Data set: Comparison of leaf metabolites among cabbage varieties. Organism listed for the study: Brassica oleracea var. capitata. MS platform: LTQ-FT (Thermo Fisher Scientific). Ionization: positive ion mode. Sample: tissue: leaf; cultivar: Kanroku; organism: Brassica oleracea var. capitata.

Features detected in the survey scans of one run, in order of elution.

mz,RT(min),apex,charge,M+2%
925.272,53.01,1.2e4,-,-
630.193,53.01,1.1e4,-,-
780.555,53.01,8.8e3,-,-
1125.613,53.03,2.6e4,-,-
703.213,53.03,1.8e4,1,-
818.916,53.03,1.2e4,-,-
816.640,53.03,1.2e4,-,-
1219.778,53.03,1.1e4,-,-
810.338,53.06,7.5e3,-,-
811.402,53.09,2.0e4,-,-
796.594,53.11,2.8e4,-,-
1014.498,53.11,1.5e4,-,-
777.233,53.11,1.4e4,-,-
1124.797,53.11,1.2e4,-,-
999.293,53.11,9.1e3,-,-
817.660,53.14,3.9e4,-,-
308.000,53.14,3.9e4,-,-
726.391,53.14,3.0e4,1,-
609.238,53.14,1.0e4,-,-
378.048,53.14,9.2e3,-,-
1085.693,53.14,8.3e3,-,-
1101.635,53.14,6.7e3,-,-
801.549,53.17,1.8e4,-,-
494.120,53.19,1.3e4,-,-
496.117,53.19,1.2e4,-,-
379.045,53.19,1.1e4,-,-
810.939,53.19,8.3e3,-,-
726.300,53.22,1.9e4,-,-
376.022,53.22,1.8e4,-,-
397.383,53.22,1.4e4,-,-
617.514,53.22,1.1e4,-,-
237.187,53.22,7.8e3,-,-
223.540,53.25,1.3e4,-,-
818.664,53.25,9.6e3,-,-
802.552,53.25,8.9e3,-,-
610.307,53.25,8.8e3,-,-
1123.440,53.25,7.0e3,-,-
810.457,53.25,6.2e3,-,-
628.499,53.27,1.8e4,-,-
1140.571,53.27,1.5e4,-,-
236.168,53.27,1.0e4,-,-
1105.668,53.30,5.0e4,-,-
727.329,53.30,3.5e4,-,-
1122.644,53.30,1.9e4,-,-
797.598,53.30,1.8e4,-,-
1066.639,53.30,1.1e4,-,-
430.371,53.33,2.2e4,-,-
1123.793,53.33,1.4e4,-,-
729.370,53.33,9.8e3,-,-
493.117,53.35,4.2e4,-,-
777.233,53.35,1.3e4,-,-
1139.730,53.35,9.9e3,-,-
612.289,53.35,9.1e3,-,-
235.165,53.38,5.2e4,-,-
309.997,53.38,3.0e4,-,-
610.296,53.38,1.3e4,-,-
1318.758,53.38,1.1e4,-,-
223.538,53.38,1.0e4,-,-
308.000,53.41,3.5e4,-,-
810.900,53.41,2.8e4,-,-
810.437,53.41,1.2e4,-,-
539.626,53.41,1.1e4,-,-
1139.573,53.43,2.1e4,-,-
1126.619,53.43,8.4e3,-,-
838.638,53.46,1.4e4,-,-
377.047,53.46,9.7e3,-,-
817.643,53.46,7.4e3,-,-
1253.531,53.49,7.5e3,-,-
1317.756,53.51,1.1e4,-,-
497.111,53.54,1.4e4,-,-
378.017,53.54,1.3e4,-,-
1372.381,53.57,1.7e4,-,-
703.212,53.57,1.3e4,-,-
742.356,53.59,1.4e4,-,-
826.559,53.59,1.2e4,-,-
726.344,53.62,4.1e4,-,-
309.997,53.62,2.5e4,-,-
1219.778,53.62,1.2e4,-,-
998.289,53.62,1.0e4,-,-
1119.657,53.62,8.8e3,-,-
726.507,53.65,4.0e4,1,-
643.588,53.65,2.2e4,-,-
1140.621,53.65,7.6e3,-,-
235.165,53.67,4.8e4,-,-
223.541,53.67,1.1e4,-,-
495.101,53.67,6.6e3,-,-
1385.398,53.70,1.2e4,-,-
924.271,53.70,1.0e4,-,-
726.485,53.70,8.3e3,-,-
1443.405,53.70,7.2e3,-,-
824.553,53.73,3.9e4,1,-
724.491,53.73,1.4e4,-,-
397.383,53.73,1.3e4,-,-
1123.508,53.73,1.2e4,-,-
1383.399,53.73,1.1e4,-,-
376.051,53.73,7.4e3,-,-
829.509,53.75,1.4e4,-,-
728.332,53.75,7.0e3,-,-
309.997,53.78,3.0e4,-,-
539.625,53.81,1.3e4,-,-
852.249,53.81,1.1e4,-,-
1066.642,53.81,9.6e3,-,-
828.656,53.81,6.7e3,-,-
1317.755,53.83,1.2e4,-,-
630.191,53.83,1.1e4,-,-
709.480,53.83,1.0e4,-,-
496.421,53.83,9.9e3,-,-
308.001,53.89,3.3e4,-,-
609.270,53.89,2.3e4,-,-
236.168,53.89,7.2e3,-,-
309.997,53.92,2.6e4,-,-
378.019,53.92,1.8e4,-,-
1123.825,53.92,1.1e4,-,-
726.408,53.92,8.6e3,-,-
382.029,53.94,3.1e4,-,-
1444.401,53.97,1.2e4,-,-
790.248,53.97,1.1e4,-,-
378.048,53.97,8.9e3,-,-
610.273,54.00,1.3e4,-,-
731.463,54.03,1.5e4,-,-
1140.699,54.03,1.1e4,-,-
377.046,54.03,1.0e4,-,-
584.473,54.05,2.1e4,-,-
729.369,54.05,6.8e3,-,-
235.165,54.08,4.7e4,-,-
612.289,54.08,1.0e4,-,-
1124.795,54.08,8.2e3,-,-
609.313,54.08,8.1e3,-,-
359.751,54.11,1.1e4,-,-
641.271,54.11,9.5e3,-,-
610.307,54.11,7.7e3,-,-
309.997,54.14,2.7e4,-,-
818.413,54.16,1.7e4,-,-
1015.501,54.16,9.5e3,-,-
726.345,54.19,3.3e4,-,-
709.481,54.19,1.0e4,-,-
926.269,54.19,9.5e3,-,-
237.187,54.19,9.0e3,-,-
1140.737,54.19,7.4e3,-,-
777.233,54.22,1.1e4,1,-
308.000,54.25,3.4e4,-,-
1124.540,54.27,2.3e4,1,-
540.447,54.27,1.6e4,-,-
588.470,54.30,1.7e4,-,-
377.032,54.30,1.5e4,-,-
787.477,54.30,1.2e4,-,-
1123.824,54.30,7.8e3,-,-
766.532,54.33,2.7e4,1,-
749.520,54.33,1.2e4,-,-
771.486,54.33,7.6e3,-,-
766.509,54.36,2.2e4,1,-
1185.675,54.36,1.4e4,-,-
1184.674,54.36,1.2e4,-,-
1083.607,54.36,7.2e3,-,-
587.467,54.39,3.9e4,-,-
266.232,54.39,1.5e4,-,-
323.305,54.39,1.4e4,-,-
1384.396,54.39,1.3e4,-,-
780.565,54.39,9.8e3,-,-
1357.795,54.41,2.0e4,1,-
866.599,54.41,1.5e4,-,-
282.282,54.41,1.4e4,-,-
1133.743,54.41,1.4e4,-,-
1140.577,54.41,1.2e4,-,-
1101.631,54.41,8.5e3,-,-
771.464,54.41,8.1e3,-,-
282.273,54.44,2.5e4,-,-
716.567,54.44,1.9e4,-,-
641.270,54.44,1.3e4,-,-
1085.693,54.44,8.1e3,-,-
771.502,54.47,4.5e4,1,-
931.540,54.47,1.5e4,-,-
381.035,54.49,4.0e4,-,-
376.022,54.49,1.6e4,-,-
1185.175,54.49,1.3e4,-,-
1359.800,54.49,1.3e4,-,-
926.585,54.52,3.4e4,1,-
1218.775,54.52,1.6e4,-,-
1139.693,54.52,1.1e4,-,-
496.421,54.52,1.1e4,-,-
998.288,54.52,9.6e3,-,-
269.811,54.55,1.0e4,-,-
788.480,54.55,9.4e3,-,-
1444.403,54.57,1.2e4,-,-
628.499,54.57,1.1e4,-,-
1126.550,54.57,9.6e3,-,-
766.583,54.57,7.9e3,-,-
772.465,54.57,6.8e3,-,-
1141.567,54.57,6.1e3,-,-
926.536,54.57,6.1e3,-,-
309.997,54.60,2.2e4,-,-
1219.779,54.60,1.3e4,-,-
235.173,54.63,1.5e4,-,-
539.604,54.63,8.1e3,-,-
810.437,54.66,1.1e4,2,-
1140.699,54.69,9.7e3,-,-
703.215,54.69,8.6e3,-,-
1134.748,54.69,6.2e3,-,-
382.029,54.71,2.8e4,-,-
308.000,54.74,3.3e4,-,-
